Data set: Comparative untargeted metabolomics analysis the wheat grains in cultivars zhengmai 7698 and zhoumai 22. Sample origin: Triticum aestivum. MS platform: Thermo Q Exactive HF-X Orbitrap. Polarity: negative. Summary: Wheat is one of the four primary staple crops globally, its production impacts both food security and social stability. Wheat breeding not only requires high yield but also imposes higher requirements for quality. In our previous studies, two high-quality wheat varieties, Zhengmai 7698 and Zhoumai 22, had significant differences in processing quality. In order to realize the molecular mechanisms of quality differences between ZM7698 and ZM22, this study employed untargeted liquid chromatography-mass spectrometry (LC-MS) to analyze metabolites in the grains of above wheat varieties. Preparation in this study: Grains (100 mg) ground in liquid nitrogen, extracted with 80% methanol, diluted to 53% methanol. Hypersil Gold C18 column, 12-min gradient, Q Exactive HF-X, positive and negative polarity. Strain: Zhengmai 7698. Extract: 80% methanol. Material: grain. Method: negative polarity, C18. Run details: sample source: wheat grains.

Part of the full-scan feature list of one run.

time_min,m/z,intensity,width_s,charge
11.71,174.948,4.8e6,18,-
11.71,503.863,4.3e6,16,-
11.71,174.998,3.1e6,16,-
11.71,304.898,2.9e6,16,-
11.71,636.809,1.5e6,12,-
11.71,892.734,1.5e6,12,1
11.72,798.506,1.6e6,12,-
11.72,769.796,1.5e6,18,-
11.72,144.923,1.3e6,21,-
11.72,538.831,1.3e6,15,-
11.72,567.839,1.1e6,16,-
11.72,824.745,1.1e6,11,-
11.72,148.000,1.1e6,19,-
11.73,762.776,6.3e6,12,-
11.73,438.865,3.9e6,14,-
11.73,174.962,3.3e6,9,-
11.73,174.995,2.0e6,8,-
11.73,671.511,1.7e6,8,1
11.73,742.792,1.1e6,16,-
11.74,856.507,1.6e6,15,-
11.74,960.720,1.3e6,13,-
11.74,601.833,1.2e6,13,-
11.75,701.808,2.7e6,15,1
11.75,606.818,2.0e6,16,-
11.75,174.970,1.8e6,5,-
11.75,674.805,1.7e6,15,-
11.76,694.788,3.6e6,13,-
11.76,716.779,3.0e6,12,1
11.76,174.914,3.0e6,14,-
11.76,865.509,2.7e6,9,1
11.76,696.794,1.5e6,24,-
11.76,963.477,1.4e6,19,1
11.76,697.796,1.1e6,11,-
11.76,987.477,1.0e6,16,1
11.77,822.530,1.7e6,9,1
11.77,852.754,1.0e6,12,-
11.78,648.791,3.1e6,10,-
11.78,744.555,2.8e6,11,1
11.78,855.504,2.8e6,19,-
11.78,580.803,1.6e6,9,-
11.78,764.779,1.0e6,16,-
11.79,784.767,2.2e6,12,-
11.79,174.944,1.9e6,9,-
11.80,758.764,1.1e6,19,-
11.81,174.911,2.3e6,7,-
11.83,560.819,3.5e6,15,1
11.83,628.806,2.2e6,21,-
11.83,636.826,1.6e6,5,-
11.83,690.777,1.5e6,15,-
11.83,554.802,1.3e6,12,-
11.83,508.804,1.3e6,9,-
11.83,698.795,1.1e6,13,-
11.83,766.780,1.0e6,14,-
11.84,376.909,2.5e6,7,-
11.84,506.869,2.2e6,6,-
11.84,622.790,2.0e6,14,-
11.84,630.806,1.3e6,10,-
11.84,576.793,1.1e6,11,-
11.85,128.877,5.7e6,7,-
11.85,321.904,5.5e6,8,-
11.85,308.921,5.3e6,5,-
11.85,424.843,5.1e6,9,1
11.85,178.962,4.3e6,5,-
11.85,438.879,2.8e6,6,-
11.85,152.944,2.7e6,6,-
11.85,500.849,2.7e6,8,-
11.85,568.838,2.1e6,6,-
11.85,201.889,2.0e6,4,-
11.85,278.908,1.8e6,6,-
11.85,157.862,1.7e6,4,-
11.85,244.941,1.5e6,4,-
11.85,444.897,1.3e6,6,-
11.85,312.855,1.3e6,9,-
11.85,168.920,1.2e6,5,-
11.85,111.974,1.2e6,5,-
11.85,163.897,1.0e6,8,-
11.86,150.947,8.4e6,6,-
11.86,170.870,8.2e6,8,-
11.86,126.880,7.9e6,8,-
11.86,232.915,7.9e6,6,-
11.86,362.873,6.3e6,9,1
11.86,172.867,5.6e6,8,-
11.86,430.860,5.1e6,10,1
11.86,492.831,4.5e6,12,1
11.86,230.905,3.9e6,4,-
11.86,154.898,3.6e6,4,-
11.86,310.858,3.4e6,9,-
11.86,156.895,2.8e6,4,-
11.86,234.912,2.7e6,6,-
11.86,170.832,2.7e6,5,-
11.86,284.856,2.6e6,4,-
11.86,360.863,2.1e6,3,-
11.86,136.968,2.0e6,6,-
11.86,205.839,1.9e6,3,-
11.86,158.846,1.8e6,4,-
11.86,207.836,1.8e6,3,-
11.86,168.835,1.7e6,5,-
11.86,168.934,1.7e6,4,-
11.86,181.917,1.6e6,4,-
11.86,134.894,1.6e6,6,-
